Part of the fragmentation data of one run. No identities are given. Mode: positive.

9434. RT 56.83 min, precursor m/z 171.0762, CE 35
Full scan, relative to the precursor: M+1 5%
72.0668 2
73.0445 2
76.9115 1
88.9716 31
108.9879 6
110.9647 2
113.0766 3
122.9938 1
126.0652 32
129.0784 11
130.0020 100
135.0852 4
139.0585 1
143.0711 13
148.0090 2
152.9918 34
154.0572 10
156.0138 4

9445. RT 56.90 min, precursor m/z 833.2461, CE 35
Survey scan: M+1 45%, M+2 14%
271.0976 70
349.2382 2
433.1279 9
475.2501 3
501.1099 2
519.1781 100
585.3242 6
685.4116 1
703.3644 3
800.3543 5
814.2635 3
815.3408 3

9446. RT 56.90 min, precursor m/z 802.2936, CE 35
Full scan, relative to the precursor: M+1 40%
259.2839 4
274.0270 2
277.2500 4
343.1331 7
379.2397 4
457.3419 2
493.3723 6
508.2335 3
511.3655 4
552.3144 5
570.5318 2
580.4031 14
598.4465 6
636.5923 2
637.5352 12
638.4358 6
654.5864 17
655.3923 100
671.2479 4
672.3451 10
673.3361 38
709.3424 7
726.4489 3
727.3654 12
766.0491 6
766.6539 4
783.5284 17
784.4102 86

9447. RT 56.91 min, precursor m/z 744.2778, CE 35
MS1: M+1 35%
445.2476 1
446.1427 1
451.2994 2
494.3600 3
512.2584 2
579.4579 2
597.3310 55
613.4799 1
614.3466 9
615.3660 10
650.6647 1
651.3851 4
668.3694 2
669.4603 3
708.4743 2
726.2432 100

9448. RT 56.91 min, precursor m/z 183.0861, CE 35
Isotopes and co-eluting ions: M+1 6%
69.0137 4
86.9830 1
98.9788 3
110.9083 3
128.9490 11
141.9308 4
146.9939 63
164.9580 100

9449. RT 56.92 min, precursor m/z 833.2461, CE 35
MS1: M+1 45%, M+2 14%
271.1062 57
272.1496 3
433.0921 8
475.3245 3
501.0403 1
519.1836 100
520.2795 9
585.2880 5
747.2521 1
801.3640 1
815.3340 3

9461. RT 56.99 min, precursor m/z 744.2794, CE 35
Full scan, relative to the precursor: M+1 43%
451.3018 3
494.2517 3
512.3696 2
579.3766 2
595.3421 1
596.5014 10
597.3174 54
613.7883 3
614.5010 6
615.4274 8
650.8240 2
651.5169 3
668.4233 2
669.3624 3
708.4086 1
725.4910 21
726.3286 100

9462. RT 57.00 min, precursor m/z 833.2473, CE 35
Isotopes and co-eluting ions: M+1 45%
271.0863 69
313.2137 2
349.1817 1
367.2872 1
433.2185 9
475.0582 3
501.2758 1
519.1958 100
567.3734 2
585.1936 7
628.4553 1
671.2415 1
685.2911 2
686.5046 1
703.2975 5
704.3848 1
800.3469 4
801.3934 1
814.3726 4
815.4003 4

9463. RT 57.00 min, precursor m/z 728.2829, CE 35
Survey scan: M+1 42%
301.2982 6
419.2846 100
420.4355 2
455.3052 3
552.3098 1
580.7424 2
581.3542 12
598.5677 2
599.3941 4
610.2523 6
653.4491 2
709.4774 1
710.3931 8

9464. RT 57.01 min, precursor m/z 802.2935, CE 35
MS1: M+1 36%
259.2203 3
274.1268 4
277.2242 5
343.2307 8
379.2910 6
472.1948 3
493.3647 7
508.2051 4
510.8667 3
511.4922 4
552.3857 6
580.3290 14
597.0172 3
598.4276 3
637.3930 12
638.4140 10
654.8641 35
655.5330 90
671.3352 5
672.3481 30
673.3167 41
709.4268 5
726.5795 5
727.4238 6
740.6698 2
766.5403 16
783.5273 24
784.3522 100

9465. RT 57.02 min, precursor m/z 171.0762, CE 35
71.9839 3
89.0205 28
99.0017 1
109.0580 6
111.0654 3
111.8498 2
112.9689 4
125.0349 5
126.0711 32
129.1552 12
129.9366 100
135.1554 4
140.9978 2
142.0561 3
143.0599 16
153.0381 38
154.0019 6
156.0389 1

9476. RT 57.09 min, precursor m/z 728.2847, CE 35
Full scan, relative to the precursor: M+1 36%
301.2954 6
310.1692 1
419.2887 100
420.3461 2
581.2796 13
599.2870 5
610.4254 7
653.3295 2
710.4565 1

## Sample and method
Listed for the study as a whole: Petroselinum crispum, blank sample
Acquired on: LTQ-FT (Thermo Fisher Scientific)
Sample: treatment: cultivation shelf grown, 34S labeled; tissue: root; cultivar: Paramount; organism: Petroselinum crispum
Study: LC-MS analysis of parsley
